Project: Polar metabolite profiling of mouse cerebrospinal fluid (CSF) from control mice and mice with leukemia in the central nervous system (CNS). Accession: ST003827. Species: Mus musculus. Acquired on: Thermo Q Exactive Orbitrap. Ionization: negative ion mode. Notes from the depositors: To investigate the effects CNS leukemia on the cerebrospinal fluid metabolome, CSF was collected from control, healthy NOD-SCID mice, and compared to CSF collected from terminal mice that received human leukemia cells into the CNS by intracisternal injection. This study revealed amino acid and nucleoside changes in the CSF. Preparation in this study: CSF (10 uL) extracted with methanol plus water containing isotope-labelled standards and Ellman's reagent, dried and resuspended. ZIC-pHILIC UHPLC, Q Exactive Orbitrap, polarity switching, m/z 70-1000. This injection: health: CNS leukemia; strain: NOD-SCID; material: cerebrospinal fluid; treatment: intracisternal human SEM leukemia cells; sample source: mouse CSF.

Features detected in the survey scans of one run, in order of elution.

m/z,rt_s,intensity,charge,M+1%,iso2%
421.080,487,1.1e6,-,-,-
386.042,487,1.1e6,-,-,-
332.032,487,8.3e5,-,-,-
345.027,487,7.2e5,-,-,-
435.060,487,7.0e5,-,-,-
494.083,487,5.9e5,-,-,-
521.096,487,5.6e5,-,-,-
420.084,487,5.0e5,-,-,-
364.070,488,3.1e6,1,25,-
361.058,488,2.6e6,-,-,-
495.080,488,2.3e6,-,-,-
466.074,488,9.1e5,-,-,-
507.080,488,7.8e5,-,-,-
266.999,488,5.9e5,-,-,-
332.044,489,2.8e6,-,-,-
327.048,489,2.0e6,1,15,-
160.025,489,1.7e6,-,-,-
351.038,489,1.7e6,-,-,-
189.052,489,1.6e6,-,-,-
170.994,489,1.4e6,-,-,-
153.067,489,1.4e6,-,-,-
356.084,489,7.4e5,-,-,-
388.042,489,7.1e5,-,-,-
74.025,489,6.0e5,-,-,-
193.055,489,4.7e5,-,-,-
466.102,489,4.6e5,1,22,-
255.062,489,4.6e5,-,-,-
234.062,490,4.5e6,-,-,-
333.028,490,2.7e6,-,-,-
126.020,490,2.6e6,-,-,-
277.043,490,1.4e6,-,-,-
354.069,490,7.4e5,-,-,-
334.878,490,6.5e5,-,-,-
132.019,490,6.2e5,-,-,-
197.009,490,5.8e5,-,-,-
370.064,490,5.6e5,-,-,-
166.015,490,5.0e5,-,-,-
118.999,490,4.9e5,-,-,-
334.998,490,4.8e5,-,-,-
137.025,490,4.6e5,-,-,-
174.077,490,4.3e5,-,-,-
191.033,490,4.2e5,-,-,-
338.051,491,1.3e6,-,-,-
290.057,492,1.6e6,-,-,-
542.046,492,1.6e6,-,-,-
83.762,492,8.9e5,-,-,-
172.062,492,4.7e5,-,-,-
187.042,492,4.3e5,-,-,-
353.054,493,3.5e6,1,9,-
103.007,493,7.6e5,-,-,-
447.993,493,7.2e5,-,-,-
125.036,493,6.8e5,-,-,-
199.991,493,6.7e5,-,-,-
407.084,493,6.0e5,-,-,-
127.021,493,5.7e5,-,-,-
184.025,493,4.5e5,-,-,-
335.022,495,3.7e6,-,-,-
247.063,495,1.2e6,-,-,-
352.058,495,1.1e6,-,-,-
334.026,495,7.6e5,-,-,-
142.015,495,6.3e5,-,-,-
89.007,495,6.1e5,-,-,-
191.056,495,4.7e5,-,-,-
335.027,496,2.5e6,-,-,-
370.017,496,1.8e6,1,18,-
376.051,496,1.0e6,-,-,-
163.018,497,3.7e6,-,-,-
394.081,497,3.3e6,-,-,-
446.991,497,3.3e6,-,-,-
335.063,497,2.5e6,-,-,-
131.035,497,2.1e6,-,-,-
457.085,497,1.2e6,-,-,-
162.969,497,1.1e6,-,-,-
103.007,497,1.0e6,-,-,-
516.038,497,8.7e5,-,-,-
320.063,497,7.4e5,-,-,-
352.094,497,6.3e5,-,-,-
132.030,497,5.6e5,-,-,-
146.046,497,4.6e5,-,-,-
104.035,497,4.3e5,-,-,-
350.073,497,4.2e5,-,-,-
231.032,498,7.8e5,-,-,-
86.025,498,4.8e6,-,-,-
353.090,498,1.9e6,-,-,-
213.982,498,1.4e6,-,-,-
393.083,498,1.2e6,-,-,-
372.079,498,1.2e6,-,-,-
249.062,498,9.8e5,-,-,-
395.084,498,5.2e5,-,-,-
273.062,500,1.1e6,-,-,-
139.051,500,6.2e5,-,-,-
76.970,500,5.4e5,-,-,-
386.095,500,4.3e5,-,-,-
287.052,501,4.6e5,-,-,-
181.072,501,4.6e6,-,-,-
82.030,501,2.9e6,-,-,-
110.025,501,1.4e6,-,-,-
121.041,501,1.3e6,-,-,-
163.080,501,1.2e6,-,-,-
271.960,501,9.0e5,-,-,-
157.037,501,8.6e5,-,-,-
152.036,501,6.9e5,-,-,-
269.962,502,7.4e5,-,-,-
291.072,503,3.6e6,-,-,-
78.919,503,2.6e6,-,-,-
372.074,503,9.8e5,-,-,-
222.765,503,8.0e5,-,-,-
142.917,503,6.5e5,-,-,-
257.982,504,3.8e6,-,-,-
335.072,504,1.7e6,-,-,-
282.976,504,1.1e6,-,-,-
259.985,504,1.0e6,-,-,-
276.987,504,1.0e6,-,-,-
426.938,504,6.9e5,-,-,-
224.763,504,5.7e5,-,-,-
325.095,504,5.0e5,-,-,-
260.993,504,4.9e5,-,-,-
292.076,504,4.9e5,-,-,-
357.047,504,4.5e5,-,-,-
239.020,504,4.3e5,-,-,-
558.999,504,4.3e5,-,-,-
297.047,504,4.2e5,-,-,-
345.075,506,2.5e6,1,24,-
334.057,506,1.0e6,-,-,-
109.041,506,4.3e6,-,-,-
373.070,506,4.1e6,1,18,-
219.051,506,3.3e6,-,-,-
80.917,506,2.7e6,-,-,-
157.062,506,1.6e6,-,-,-
174.013,506,1.3e6,-,-,-
280.978,506,1.1e6,-,-,-
226.013,506,8.3e5,-,-,-
202.049,506,8.1e5,-,-,-
344.079,506,8.0e5,-,-,-
387.067,506,6.8e5,-,-,-
202.044,506,6.2e5,-,-,-
369.081,506,5.6e5,-,-,-
367.089,506,5.3e5,-,-,-
199.991,506,4.9e5,-,-,-
114.020,506,4.7e5,-,-,-
295.048,506,4.4e5,-,-,-
293.069,507,6.4e5,-,-,-
244.949,508,1.4e6,-,-,-
245.044,508,1.4e6,-,-,-
371.029,508,1.4e6,-,-,-
403.111,508,1.2e6,-,-,-
333.083,508,7.4e5,-,-,-
375.086,508,6.9e5,-,-,-
274.057,508,6.6e5,-,-,-
383.084,508,5.2e5,-,-,-
357.095,508,5.1e5,-,-,-
525.067,508,4.8e5,-,-,-
307.072,508,4.8e5,-,-,-
318.084,508,4.4e5,-,-,-
230.067,508,4.4e5,-,-,-
418.996,509,1.4e6,-,-,-
546.958,509,8.4e5,-,-,-
367.100,509,7.2e5,-,-,-
366.087,509,2.3e6,-,-,-
211.001,509,2.1e6,-,-,-
155.018,509,1.7e6,-,-,-
103.006,509,1.4e6,-,-,-
212.057,509,1.4e6,-,-,-
242.951,509,1.1e6,-,-,-
197.003,509,7.7e5,-,-,-
276.073,509,5.9e5,-,-,-
184.025,509,5.9e5,-,-,-
401.037,509,5.7e5,-,-,-
281.051,509,4.7e5,-,-,-
317.052,509,4.6e5,-,-,-
306.907,509,4.2e5,-,-,-
309.053,511,5.1e6,1,14,-
349.040,511,4.1e6,1,20,-
515.035,511,3.8e6,-,-,-
506.981,511,2.3e6,-,-,-
394.009,511,1.9e6,-,-,-
216.954,511,1.9e6,-,-,-
329.062,511,1.9e6,-,-,-
455.117,511,8.1e5,-,-,-
340.078,511,7.0e5,-,-,-
350.054,511,6.5e5,-,-,-
379.100,511,6.3e5,-,-,-
374.113,511,5.9e5,-,-,-
317.995,511,5.7e5,-,-,-
449.075,511,5.0e5,-,-,-
325.014,511,4.5e5,-,-,-
338.078,512,1.1e6,-,-,-
489.057,512,1.0e6,-,-,-
339.074,512,5.0e6,-,-,-
316.991,512,4.3e6,-,-,-
105.008,512,3.2e6,-,-,-
162.969,512,2.6e6,-,-,-
135.019,512,2.2e6,-,-,-
135.073,512,2.2e6,-,-,-
353.019,512,2.1e6,1,8,-
246.062,512,2.0e6,-,-,-
137.036,512,1.9e6,-,-,-
331.054,512,1.9e6,-,-,-
342.021,512,1.8e6,-,-,-
138.038,512,1.6e6,-,-,-
